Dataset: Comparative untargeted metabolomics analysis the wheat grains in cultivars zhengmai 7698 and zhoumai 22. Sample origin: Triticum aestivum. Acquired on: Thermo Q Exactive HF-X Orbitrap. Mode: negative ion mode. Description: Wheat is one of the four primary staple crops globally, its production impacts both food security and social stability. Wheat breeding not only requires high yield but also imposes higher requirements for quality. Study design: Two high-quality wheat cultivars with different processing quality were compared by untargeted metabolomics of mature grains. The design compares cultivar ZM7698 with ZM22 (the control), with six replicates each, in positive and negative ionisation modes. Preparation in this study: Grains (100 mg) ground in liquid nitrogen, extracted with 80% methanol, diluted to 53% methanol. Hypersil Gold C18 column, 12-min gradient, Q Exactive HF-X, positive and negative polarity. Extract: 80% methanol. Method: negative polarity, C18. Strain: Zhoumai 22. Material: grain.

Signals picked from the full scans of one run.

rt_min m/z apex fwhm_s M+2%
0.51 209.0818 1.7e6 1 -
0.51 207.0659 1.7e6 2 -
0.51 219.0510 1.7e6 2 -
0.51 225.0768 1.7e6 1 -
0.51 237.1130 1.7e6 2 -
0.51 107.0492 1.7e6 2 -
0.51 139.0028 1.7e6 12 -
0.51 241.0719 1.6e6 2 -
0.51 197.0452 1.6e6 5 -
0.51 197.1180 1.6e6 2 -
0.51 249.0620 1.6e6 2 -
0.51 147.0444 1.5e6 1 -
0.51 185.1179 1.5e6 2 -
0.51 209.1179 1.4e6 1 -
0.51 175.0758 1.4e6 2 -
0.51 223.0612 1.4e6 3 -
0.52 204.9664 4.8e6 3 -
0.53 146.9378 8.7e6 3 -
0.53 115.9197 3.9e6 2 -
0.53 388.8744 2.9e6 2 -
0.53 240.9109 2.1e6 4 -
0.53 146.9967 1.7e6 2 -
0.53 456.8619 1.6e6 2 -
0.53 188.9327 1.5e6 6 -
0.53 450.8449 1.4e6 2 -
0.54 146.9603 8.5e6 3 -
0.54 178.9772 8.3e6 5 -
0.54 164.9266 7.5e6 3 -
0.54 137.0235 6.2e6 3 -
0.54 180.9727 5.6e6 35 -
0.54 310.9313 5.4e6 2 -
0.54 258.9162 4.0e6 5 -
0.54 372.9018 3.8e6 2 -
0.54 178.9484 3.2e6 2 -
0.54 206.9724 2.9e6 32 -
0.54 152.9777 2.4e6 3 -
0.54 166.9237 2.3e6 3 -
0.54 132.9810 2.3e6 2 -
0.54 288.9367 2.2e6 2 -
0.54 326.9038 2.2e6 3 -
0.54 256.9552 1.7e6 31 -
0.54 134.0463 1.5e6 15 -
0.54 248.9605 1.5e6 33 -
0.54 150.9821 1.5e6 3 -
0.54 294.8857 1.3e6 3 -
0.55 180.8991 2.6e6 8 -
0.56 122.0237 1.6e6 27 -
0.57 136.8619 5.8e6 26 -
0.57 231.9316 2.7e6 15 -
0.58 235.9261 4.8e6 34 -
0.58 207.9309 3.4e6 34 -
0.73 146.9378 2.5e6 23 -
0.87 141.0184 1.9e6 8 -
0.92 134.8644 9.4e6 5 -
0.92 198.9360 5.6e6 34 -
0.99 134.8644 9.0e6 6 -
0.99 132.8669 8.2e6 6 -
1.02 137.0234 4.2e6 17 -
1.09 148.9488 7.6e6 2 -
1.09 164.8354 3.3e6 2 -
1.09 170.8701 3.1e6 2 -
1.09 126.8799 2.8e6 2 -
1.09 114.9872 2.3e6 2 -
1.09 170.8325 1.9e6 3 -
1.09 172.8672 1.9e6 2 -
1.09 128.8770 1.8e6 2 -
1.09 294.9537 1.8e6 4 -
1.10 163.8394 2.8e6 2 -
1.10 165.8365 2.6e6 2 -
1.11 408.9338 1.6e6 6 27
1.12 294.9460 2.0e6 5 -
1.12 275.9059 2.0e6 6 -
1.12 120.9537 1.7e6 7 -
1.12 158.9948 1.3e6 3 -
1.13 340.9462 7.7e6 6 25
1.13 378.9072 1.9e6 5 25
1.13 426.9319 1.9e6 5 -
1.13 289.9491 1.6e6 6 -
1.13 278.9149 1.5e6 5 -
1.14 322.9413 7.2e6 5 29
1.14 454.9268 4.6e6 5 39
1.14 304.9081 3.5e6 7 -
1.14 540.9142 2.1e6 4 78
1.14 358.9444 1.9e6 5 -
1.14 360.9409 1.9e6 5 -
1.14 299.8752 1.9e6 6 -
1.14 266.9246 1.6e6 6 -
1.14 587.9068 1.5e6 4 -
1.14 270.9798 1.5e6 6 43
1.14 616.8989 1.4e6 4 31
1.14 476.9199 1.4e6 5 -
1.15 501.9210 8.9e6 4 -
1.15 193.9261 7.0e6 7 -
1.15 422.8871 5.8e6 5 -
1.15 420.8896 5.7e6 5 -
1.15 472.9245 5.4e6 4 -
1.15 474.9220 4.1e6 4 -
1.15 423.8852 3.2e6 5 -
1.15 473.9258 3.2e6 4 -
1.15 192.9282 3.2e6 7 -
